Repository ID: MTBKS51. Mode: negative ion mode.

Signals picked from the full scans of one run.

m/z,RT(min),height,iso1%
114.947,18.85,2.0e0,-
140.896,18.86,4.1e0,-
590.661,18.86,3.0e0,-
350.863,18.86,3.0e0,-
307.854,18.87,2.1e1,-
152.898,18.87,9.9e0,-
115.919,18.87,7.1e0,-
136.858,18.87,3.0e0,-
263.866,18.88,1.7e1,-
101.945,18.88,7.6e0,-
142.896,18.88,5.1e0,-
210.954,18.88,4.1e0,-
145.936,18.90,1.0e1,-
492.760,18.90,3.0e0,-
629.701,18.91,2.0e0,-
218.870,18.93,2.0e1,-
307.861,18.93,1.6e1,-
210.948,18.93,3.0e0,-
262.852,18.93,1.9e1,-
298.824,18.93,2.0e0,-
183.019,18.94,1.6e1,-
161.897,18.94,4.1e0,-
160.890,18.95,1.1e1,-
132.865,18.96,5.1e0,-
146.939,18.97,2.9e1,-
217.859,18.97,1.7e1,-
152.889,18.97,8.1e0,-
117.931,18.97,5.0e0,-
176.847,18.98,3.0e0,-
118.992,18.98,1.3e1,-
186.871,18.98,4.1e0,-
264.853,18.98,3.0e0,-
336.875,18.99,7.1e0,-
158.893,19.00,7.1e0,-
101.940,19.00,5.1e0,-
178.977,19.01,1.2e1,-
352.852,19.01,1.2e1,-
615.701,19.01,4.1e0,-
146.886,19.02,4.1e0,-
160.897,19.03,1.2e1,-
307.852,19.03,1.1e1,-
128.928,19.03,6.1e0,-
171.878,19.03,3.0e0,-
551.751,19.04,2.0e0,-
159.894,19.04,1.3e1,-
162.894,19.04,1.1e1,-
150.919,19.04,4.1e0,-
497.714,19.04,2.0e0,-
146.935,19.06,2.1e1,-
103.920,19.06,1.0e1,-
132.871,19.07,4.5e0,-
542.707,19.07,3.0e0,-
307.856,19.08,1.0e1,-
295.843,19.08,3.0e0,-
190.926,19.09,2.5e1,-
161.896,19.09,6.1e0,-
174.880,19.09,1.2e1,-
136.915,19.09,3.0e0,-
628.705,19.09,2.0e0,-
173.875,19.10,2.2e1,-
262.856,19.10,1.9e1,-
347.801,19.11,4.1e0,-
267.843,19.11,4.1e0,-
103.923,19.12,1.0e1,-
507.716,19.12,2.0e0,-
485.772,19.13,2.0e0,-
206.971,19.14,2.1e1,-
115.920,19.15,9.1e0,-
132.873,19.15,5.1e0,-
152.896,19.15,7.1e0,-
459.743,19.15,6.1e0,-
424.781,19.15,4.1e0,-
537.740,19.15,2.0e0,-
176.850,19.16,6.1e0,-
118.998,19.17,6.1e0,-
136.916,19.17,4.1e0,-
348.804,19.17,3.0e0,-
145.882,19.18,4.1e0,-
229.016,19.18,3.0e0,-
413.808,19.18,2.0e0,-
469.783,19.19,1.2e1,-
103.919,19.20,1.2e1,-
388.820,19.20,3.0e0,-
117.931,19.20,3.0e0,-
160.897,19.21,1.1e1,-
105.940,19.21,5.1e0,-
233.910,19.21,4.1e0,-
688.619,19.21,2.0e0,-
113.940,19.22,3.0e0,-
272.800,19.23,2.0e0,-
162.894,19.24,1.4e1,-
377.798,19.24,3.0e0,-
229.027,19.25,5.1e0,-
136.907,19.25,4.1e0,-
126.876,19.25,2.0e0,-
500.772,19.26,4.1e0,-
637.630,19.26,3.0e0,-
134.991,19.26,1.3e1,-
130.890,19.26,4.1e0,-
216.971,19.26,2.0e0,-
